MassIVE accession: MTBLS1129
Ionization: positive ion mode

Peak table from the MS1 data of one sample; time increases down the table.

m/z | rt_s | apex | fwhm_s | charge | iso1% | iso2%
494.291 | 370 | 1.3e4 | 2 | 2 | 51 | -
286.310 | 370 | 7.0e3 | 4 | 1 | 21 | -
259.658 | 370 | 5.2e3 | 3 | - | - | -
457.203 | 370 | 3.6e3 | 7 | 1 | 29 | -
496.859 | 370 | 2.6e4 | 3 | 1 | 38 | -
478.325 | 370 | 1.9e4 | 3 | 1 | 25 | -
301.633 | 370 | 1.1e4 | 4 | 2 | 43 | -
295.193 | 370 | 5.2e3 | 4 | 1 | 15 | -
318.118 | 370 | 4.4e3 | 4 | - | - | -
269.643 | 370 | 4.3e3 | 3 | - | - | -
595.258 | 370 | 3.8e3 | 3 | 1 | 30 | -
484.279 | 370 | 3.5e3 | 4 | - | - | -
268.301 | 370 | 3.5e3 | 3 | - | - | -
619.264 | 370 | 3.5e3 | 3 | - | - | -
258.133 | 370 | 3.3e3 | 9 | - | - | -
991.669 | 370 | 3.1e3 | 3 | - | - | -
603.298 | 370 | 3.0e4 | 3 | 1 | 30 | -
597.281 | 370 | 3.0e4 | 3 | 1 | 24 | 4
459.247 | 370 | 2.2e4 | 3 | 1 | 22 | 5
240.099 | 370 | 1.9e4 | 3 | 1 | 8 | -
276.654 | 370 | 1.7e4 | 4 | 2 | 30 | -
268.656 | 370 | 1.4e4 | 3 | - | - | -
336.220 | 370 | 1.4e4 | 3 | - | - | -
502.347 | 370 | 1.2e4 | 3 | 1 | 27 | -
564.314 | 370 | 1.2e4 | 4 | 1 | 30 | 24
280.170 | 370 | 9.8e3 | 3 | 2 | 44 | -
586.306 | 370 | 7.3e3 | 3 | - | - | -
507.324 | 370 | 6.5e3 | 3 | 2 | 74 | -
497.972 | 370 | 5.6e3 | 2 | - | - | -
557.799 | 370 | 4.8e3 | 3 | 2 | 55 | -
665.261 | 370 | 4.6e3 | 4 | 1 | 30 | -
618.246 | 370 | 4.3e3 | 3 | - | - | -
549.304 | 370 | 4.1e3 | 3 | 2 | 70 | -
354.230 | 370 | 3.2e3 | 2 | - | - | -
268.660 | 371 | 1.4e4 | 3 | 2 | 30 | -
648.274 | 371 | 3.9e3 | 4 | 1 | 39 | -
340.320 | 371 | 4.8e3 | 4 | 1 | 27 | -
426.349 | 372 | 3.5e3 | 2 | 1 | 29 | -
337.274 | 372 | 4.4e3 | 4 | 1 | 25 | -
91.505 | 372 | 3.9e3 | 54 | - | - | -
133.063 | 373 | 3.2e3 | 48 | - | - | -
90.507 | 373 | 9.2e3 | 57 | - | - | -
98.962 | 373 | 6.3e3 | 62 | - | - | -
522.355 | 373 | 4.9e3 | 5 | 1 | 25 | -
371.265 | 373 | 4.3e3 | 32 | 2 | 47 | -
301.076 | 373 | 3.7e3 | 27 | - | - | -
399.770 | 373 | 3.6e3 | 30 | - | - | -
272.936 | 374 | 6.2e3 | 3 | - | - | -
356.352 | 374 | 8.0e3 | 3 | - | - | -
359.188 | 374 | 3.4e3 | 3 | - | - | -
124.086 | 374 | 2.5e4 | 77 | - | - | -
303.231 | 374 | 1.7e4 | 4 | 1 | 20 | -
255.945 | 374 | 1.3e4 | 6 | - | - | -
184.002 | 374 | 8.1e3 | 3 | - | - | -
332.330 | 374 | 4.8e3 | 3 | 1 | 25 | -
185.116 | 374 | 3.9e3 | 4 | - | - | -
99.513 | 374 | 3.7e3 | 58 | - | - | -
184.985 | 374 | 3.6e3 | 16 | - | - | -
526.288 | 374 | 3.1e3 | 3 | - | - | -
140.999 | 375 | 8.3e3 | 46 | - | - | -
796.541 | 375 | 1.3e4 | 3 | 1 | 36 | 13
115.963 | 375 | 3.9e3 | 119 | - | - | -
282.907 | 375 | 3.8e3 | 2 | - | - | -
292.656 | 375 | 2.2e4 | 3 | 2 | 31 | -
630.311 | 375 | 4.6e3 | 3 | 1 | 43 | -
336.308 | 376 | 1.7e4 | 2 | - | - | -
331.181 | 376 | 6.5e3 | 3 | - | - | -
584.306 | 376 | 4.1e3 | 2 | - | - | -
561.147 | 376 | 4.0e3 | 2 | - | - | -
258.130 | 376 | 3.1e3 | 5 | - | - | -
782.564 | 376 | 1.9e4 | 2 | 1 | 42 | -
151.096 | 376 | 1.4e4 | 2 | - | - | -
555.233 | 376 | 1.1e4 | 2 | - | - | -
510.217 | 376 | 1.0e4 | 3 | 1 | 37 | 43
329.210 | 376 | 1.0e4 | 3 | 1 | 17 | -
725.557 | 376 | 9.3e3 | 2 | 1 | 38 | -
560.224 | 376 | 8.2e3 | 2 | - | - | -
808.579 | 376 | 6.8e3 | 2 | 1 | 38 | 27
622.197 | 376 | 5.2e3 | 2 | 1 | 38 | -
828.547 | 376 | 5.2e3 | 2 | 1 | 53 | -
780.546 | 376 | 5.2e3 | 2 | 1 | 36 | -
375.202 | 376 | 5.1e3 | 4 | - | - | -
804.549 | 376 | 4.5e3 | 2 | - | - | -
316.231 | 376 | 4.0e3 | 3 | - | - | -
577.215 | 376 | 3.8e3 | 2 | - | - | -
297.602 | 376 | 3.8e3 | 2 | - | - | -
501.228 | 376 | 3.6e3 | 2 | - | - | -
490.222 | 376 | 2.4e4 | 3 | 1 | 16 | -
492.743 | 376 | 1.3e4 | 2 | - | - | -
484.252 | 376 | 1.0e4 | 2 | 2 | 58 | -
718.882 | 376 | 9.9e3 | 2 | 2 | 63 | -
288.600 | 376 | 9.6e3 | 3 | - | - | -
256.128 | 376 | 6.7e3 | 2 | - | - | -
265.596 | 376 | 6.7e3 | 3 | - | - | -
467.207 | 376 | 5.6e3 | 3 | - | - | -
967.505 | 376 | 5.3e3 | 2 | - | - | -
611.249 | 376 | 5.2e3 | 3 | - | - | -
274.602 | 376 | 4.9e3 | 2 | - | - | -
491.223 | 376 | 4.2e3 | 2 | 2 | 60 | -
353.163 | 376 | 4.2e3 | 2 | - | - | -
380.332 | 376 | 3.9e3 | 3 | - | - | -
519.803 | 376 | 3.6e3 | 3 | - | - | -
401.287 | 376 | 3.5e3 | 3 | - | - | -
756.550 | 376 | 3.5e3 | 14 | - | - | -
276.123 | 376 | 3.5e3 | 2 | - | - | -
165.105 | 376 | 3.4e3 | 2 | - | - | -
553.210 | 376 | 3.3e3 | 2 | - | - | -
286.110 | 376 | 3.2e3 | 2 | - | - | -
907.574 | 377 | 3.0e4 | 2 | 1 | 40 | 10
282.281 | 377 | 2.7e4 | 3 | 1 | 18 | -
433.232 | 377 | 2.3e4 | 3 | 1 | 20 | -
472.213 | 377 | 1.4e4 | 3 | - | - | -
603.298 | 377 | 1.2e4 | 2 | 1 | 21 | 24
436.495 | 377 | 1.2e4 | 2 | - | - | -
465.278 | 377 | 1.2e4 | 2 | 2 | 54 | -
929.548 | 377 | 1.1e4 | 2 | 1 | 54 | 28
476.497 | 377 | 9.0e3 | 2 | - | - | -
393.240 | 377 | 8.7e3 | 3 | 1 | 20 | -
757.469 | 377 | 8.5e3 | 4 | - | - | -
431.187 | 377 | 6.0e3 | 3 | - | - | -
884.468 | 377 | 4.6e3 | 2 | - | - | -
390.337 | 377 | 4.3e3 | 3 | - | - | -
306.128 | 377 | 4.1e3 | 3 | 2 | 33 | -
902.483 | 377 | 3.8e3 | 3 | - | - | -
267.136 | 377 | 3.5e3 | 2 | - | - | -
248.620 | 377 | 3.2e3 | 3 | - | - | -
282.277 | 377 | 2.4e4 | 2 | 1 | 20 | -
731.909 | 377 | 4.3e3 | 3 | 2 | 88 | -
238.636 | 377 | 3.9e3 | 3 | - | - | -
713.442 | 377 | 2.6e4 | 3 | 1 | 31 | 7
513.262 | 377 | 2.6e4 | 3 | 2 | 40 | -
739.904 | 377 | 1.3e4 | 2 | 2 | 71 | -
505.275 | 377 | 9.2e3 | 2 | 2 | 44 | -
988.069 | 377 | 9.1e3 | 2 | - | - | -
342.510 | 377 | 4.2e3 | 3 | - | - | -
537.290 | 377 | 3.8e3 | 2 | - | - | -
752.942 | 378 | 1.4e4 | 3 | 1 | 40 | -
993.121 | 378 | 1.4e4 | 3 | 1 | 46 | -
472.769 | 378 | 1.3e4 | 3 | - | - | -
463.765 | 378 | 1.1e4 | 3 | 2 | 34 | -
494.517 | 378 | 1.0e4 | 2 | - | - | -
760.927 | 378 | 7.7e3 | 3 | 2 | 74 | -
390.756 | 378 | 5.0e3 | 2 | 2 | 44 | -
979.577 | 378 | 4.6e3 | 2 | 2 | 107 | -
483.239 | 378 | 4.4e3 | 5 | 2 | 45 | -
744.955 | 378 | 4.0e3 | 3 | 2 | 87 | -
136.931 | 378 | 3.7e3 | 6 | - | - | -
971.595 | 378 | 1.7e4 | 3 | 1 | 56 | 26
582.297 | 378 | 6.9e3 | 3 | 1 | 22 | -
792.430 | 378 | 5.9e3 | 3 | 2 | 80 | -
506.276 | 378 | 5.2e3 | 4 | - | - | -
647.439 | 378 | 4.7e3 | 7 | 1 | 40 | -
729.415 | 378 | 4.2e3 | 4 | - | - | -
464.773 | 378 | 3.7e3 | 3 | - | - | -
500.856 | 378 | 2.8e4 | 3 | - | - | -
503.280 | 378 | 1.9e4 | 3 | - | - | -
990.121 | 378 | 1.1e4 | 2 | 1 | 27 | -
660.490 | 378 | 8.1e3 | 3 | 1 | 32 | -
981.632 | 378 | 8.1e3 | 3 | 2 | 129 | -
685.390 | 378 | 6.6e3 | 3 | 1 | 32 | -
837.837 | 378 | 5.2e3 | 3 | 3 | 142 | -
540.310 | 378 | 4.7e3 | 4 | - | - | -
553.795 | 378 | 3.9e3 | 5 | - | - | -
200.973 | 378 | 3.5e3 | 6 | - | - | -
502.109 | 379 | 3.0e4 | 3 | - | - | -
499.526 | 379 | 2.9e4 | 3 | - | - | -
992.241 | 379 | 2.9e4 | 2 | - | - | -
599.690 | 379 | 2.9e4 | 2 | - | - | -
992.112 | 379 | 1.8e4 | 1 | - | - | -
460.253 | 379 | 1.7e4 | 5 | 1 | 17 | -
992.395 | 379 | 1.5e4 | 2 | - | - | -
482.737 | 379 | 9.5e3 | 5 | - | - | -
450.359 | 379 | 8.2e3 | 3 | 1 | 32 | -
926.517 | 379 | 7.6e3 | 3 | 1 | 49 | -
499.636 | 379 | 6.3e3 | 2 | - | - | -
990.619 | 379 | 5.7e3 | 3 | - | - | -
291.618 | 379 | 5.3e3 | 5 | - | - | -
730.402 | 379 | 5.2e3 | 3 | 2 | 61 | -
159.947 | 379 | 4.9e3 | 5 | - | - | -
298.144 | 379 | 4.6e3 | 4 | 2 | 34 | -
297.648 | 379 | 3.5e3 | 2 | - | - | -
681.422 | 379 | 3.5e3 | 3 | 3 | 123 | -
267.943 | 379 | 2.5e4 | 4 | - | - | -
259.658 | 379 | 1.8e4 | 3 | 2 | 41 | -
763.261 | 379 | 1.4e4 | 2 | 2 | 88 | -
517.312 | 379 | 1.4e4 | 3 | 2 | 33 | -
771.966 | 379 | 1.3e4 | 3 | 2 | 76 | -
500.982 | 379 | 1.0e4 | 3 | - | - | -
289.679 | 379 | 7.6e3 | 5 | - | - | -
516.047 | 379 | 6.8e3 | 3 | - | - | -
478.554 | 379 | 6.6e3 | 3 | - | - | -
796.972 | 379 | 6.2e3 | 4 | - | - | -
641.365 | 379 | 6.0e3 | 4 | 1 | 39 | -
507.552 | 379 | 5.1e3 | 2 | - | - | -
356.528 | 379 | 3.0e4 | 4 | 3 | 54 | -
502.284 | 379 | 2.3e4 | 3 | - | - | -
525.299 | 379 | 1.5e4 | 4 | 2 | 41 | -
177.957 | 379 | 1.5e4 | 6 | - | - | -
258.643 | 379 | 1.2e4 | 5 | - | - | -
485.777 | 379 | 9.1e3 | 4 | - | - | -
